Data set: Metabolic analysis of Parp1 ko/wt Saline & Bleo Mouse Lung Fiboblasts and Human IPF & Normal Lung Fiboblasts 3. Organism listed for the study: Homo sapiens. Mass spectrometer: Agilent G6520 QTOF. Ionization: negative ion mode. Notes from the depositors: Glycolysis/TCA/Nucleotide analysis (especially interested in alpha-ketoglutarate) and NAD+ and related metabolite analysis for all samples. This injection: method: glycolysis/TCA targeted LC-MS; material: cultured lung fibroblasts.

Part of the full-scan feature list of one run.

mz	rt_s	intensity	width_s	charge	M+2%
210.929	71	8.6e2	31	-	-
725.507	71	6.0e2	12	-	-
174.990	72	1.0e3	16	-	-
340.992	72	6.5e2	17	-	-
345.084	72	6.1e2	9	-	-
263.050	74	1.2e3	12	-	-
113.021	74	5.9e2	50	-	-
274.053	75	9.4e2	12	-	-
299.003	75	7.6e2	17	-	-
156.986	75	6.3e2	8	-	-
305.017	76	8.9e2	21	-	-
208.071	77	1.2e3	50	-	-
1007.997	77	1.1e3	59	-	-
828.982	77	6.1e2	11	-	-
176.988	78	1.5e3	37	-	-
199.167	78	7.5e2	23	-	-
156.991	79	7.1e2	6	-	-
209.069	79	6.7e2	7	-	-
757.977	80	6.3e2	39	-	-
262.059	80	6.2e2	8	-	-
279.229	81	6.5e2	9	-	-
305.249	82	6.5e2	37	-	-
345.085	82	6.3e2	17	-	-
171.099	83	7.0e2	21	-	-
271.083	83	6.6e2	25	-	-
725.507	86	5.9e2	23	-	-
136.891	87	8.0e2	26	-	-
258.921	87	7.4e2	33	-	-
94.925	87	7.1e2	8	-	-
293.180	88	6.9e2	7	-	-
481.961	88	6.7e2	29	-	-
305.022	89	1.1e3	23	-	-
298.997	89	9.6e2	15	-	-
1010.020	92	6.2e2	65	-	-
92.927	93	6.0e2	25	-	-
199.169	94	6.0e2	26	-	-
208.934	95	1.4e3	25	-	-
435.082	95	8.0e2	71	-	-
263.052	96	1.4e3	24	-	-
152.934	96	8.8e2	52	-	-
593.974	97	7.5e2	26	-	-
984.984	97	6.6e2	7	-	-
241.218	98	1.6e3	37	-	-
693.972	98	9.2e2	17	-	-
683.590	98	6.3e2	32	-	-
177.039	99	6.3e2	16	-	-
357.930	100	9.1e2	28	-	-
249.975	100	5.8e2	26	-	-
269.245	101	6.5e2	27	-	-
121.033	102	1.1e3	19	-	-
828.988	102	7.7e2	66	-	-
969.001	102	7.6e2	49	-	-
286.102	102	6.5e2	18	-	-
113.020	103	6.0e2	5	-	-
570.464	104	1.4e3	11	1	-
588.493	105	1.1e3	10	-	-
695.312	105	1.0e3	9	1	-
1008.007	105	9.6e2	11	-	-
303.232	105	8.9e2	19	-	-
439.272	105	7.7e2	8	-	-
171.138	106	1.4e3	15	-	-
415.301	106	1.2e3	7	-	-
596.527	106	1.1e3	8	-	-
671.267	106	1.0e3	10	-	-
401.325	106	9.1e2	9	-	-
239.058	106	9.0e2	8	-	-
282.250	106	7.8e2	14	-	-
165.041	106	6.6e2	10	-	-
235.180	107	1.5e3	12	-	-
461.290	107	1.4e3	5	-	-
463.304	107	1.2e3	7	-	-
223.022	107	1.0e3	20	-	-
305.019	107	9.5e2	9	-	-
693.964	107	9.2e2	9	-	-
305.245	107	6.8e2	19	-	-
138.017	107	6.8e2	10	-	-
465.319	107	6.4e2	6	-	-
181.005	107	6.0e2	10	-	-
313.075	107	6.0e2	8	-	-
271.085	107	5.9e2	17	-	-
445.187	108	1.7e3	6	-	-
389.291	108	1.5e3	8	-	-
239.158	108	9.9e2	5	-	-
475.362	108	6.3e2	6	-	-
174.991	109	7.5e2	37	-	-
840.561	110	1.2e3	7	-	-
248.042	111	1.4e3	11	-	-
421.144	111	1.1e3	9	-	-
263.049	111	7.9e2	9	-	-
152.939	111	7.5e2	13	-	-
134.893	112	1.7e3	40	-	-
299.003	112	7.9e2	26	-	-
982.400	112	5.9e2	8	-	-
176.044	113	1.6e3	75	-	-
274.051	113	1.1e3	9	-	-
195.808	113	6.0e2	14	-	-
208.934	114	1.1e3	11	-	-
197.807	114	9.6e2	16	-	-
345.090	114	9.2e2	10	-	-
209.069	114	6.6e2	4	-	-
199.805	114	6.4e2	3	-	-
195.812	115	8.8e2	12	-	-
192.958	115	6.6e2	27	-	-
555.346	118	1.1e3	20	-	-
156.990	118	9.7e2	27	-	-
805.588	118	7.6e2	6	-	-
846.583	118	6.5e2	7	-	-
556.321	119	1.6e3	31	-	-
142.020	119	6.2e2	36	-	-
671.266	120	1.2e3	9	-	-
581.364	120	1.1e3	25	-	-
788.542	120	7.7e2	8	-	-
531.307	120	6.7e2	8	-	-
830.574	121	1.4e3	10	-	-
449.173	121	1.2e3	42	-	-
780.560	121	1.1e3	9	-	-
166.040	121	9.1e2	6	-	-
571.469	121	8.5e2	33	-	-
487.289	121	8.2e2	16	-	-
441.276	121	8.0e2	6	-	-
451.328	121	7.3e2	7	-	-
752.532	121	7.1e2	13	-	-
557.317	121	6.2e2	14	-	-
314.079	122	8.4e2	6	-	-
594.508	123	1.7e3	31	-	-
767.521	123	9.9e2	16	-	-
450.350	123	9.6e2	27	-	-
270.209	123	6.2e2	10	-	-
589.496	124	1.5e3	40	-	-
818.305	124	1.0e3	26	1	-
240.160	124	9.9e2	11	-	-
779.578	124	9.3e2	8	-	-
582.508	124	8.7e2	31	-	-
279.232	124	8.0e2	31	-	-
877.612	124	7.4e2	32	-	-
267.105	124	5.8e2	8	-	-
1176.234	125	1.5e3	39	-	-
1031.012	125	1.4e3	47	-	-
675.515	125	1.1e3	9	-	-
1010.020	125	7.7e2	15	-	-
393.265	125	7.5e2	8	-	-
709.942	125	6.0e2	49	-	-
673.493	125	6.0e2	5	-	-
652.528	125	5.8e2	5	-	-
653.532	126	1.5e3	15	-	-
701.538	126	1.5e3	24	-	-
780.567	126	1.3e3	24	-	-
814.539	126	1.2e3	15	-	-
754.548	126	8.2e2	8	-	-
723.520	126	7.6e2	25	-	-
627.516	126	7.4e2	5	-	-
871.645	126	6.5e2	7	-	-
976.280	126	6.3e2	7	1	-
846.606	127	1.4e3	8	-	-
625.504	127	1.4e3	8	-	-
711.553	127	1.3e3	22	1	-
375.303	127	1.0e3	8	-	-
689.547	127	9.9e2	19	-	-
578.329	127	9.1e2	7	-	-
856.604	127	8.2e2	13	1	-
661.507	127	7.0e2	14	-	-
1080.006	127	6.6e2	35	-	-
475.224	127	6.5e2	12	-	-
603.347	127	6.2e2	19	-	-
388.281	127	6.1e2	12	-	-
680.571	128	1.6e3	11	-	-
806.598	128	1.5e3	29	1	-
589.492	128	1.4e3	10	-	-
713.566	128	1.2e3	18	1	-
803.571	128	1.1e3	27	-	-
414.259	128	1.1e3	8	-	-
235.175	128	8.2e2	8	-	-
476.362	128	7.6e2	34	-	-
595.513	128	7.2e2	13	-	-
568.489	128	6.0e2	23	-	-
655.537	128	5.8e2	7	-	-
782.563	128	5.8e2	29	-	-
846.618	129	1.6e3	22	1	-
435.272	129	1.4e3	31	-	-
843.577	129	1.2e3	30	-	-
848.591	129	9.5e2	23	-	-
663.504	129	7.3e2	14	-	-
441.282	129	7.2e2	24	-	-
705.593	129	7.0e2	7	-	-
727.550	129	6.8e2	11	-	-
531.302	129	6.3e2	11	-	-
552.333	130	1.7e3	38	-	-
830.587	130	1.6e3	14	1	-
582.370	130	1.5e3	33	1	-
814.552	130	1.1e3	11	-	-
822.573	130	1.0e3	29	-	-
402.326	130	1.0e3	32	-	-
654.547	130	1.0e3	31	-	-
752.541	130	1.0e3	20	-	-
880.634	130	1.0e3	22	1	-
739.535	130	9.9e2	30	-	-
393.271	130	8.4e2	11	-	-
418.321	130	6.8e2	8	-	-
558.463	130	6.7e2	33	-	-
130.087	130	6.2e2	25	-	-
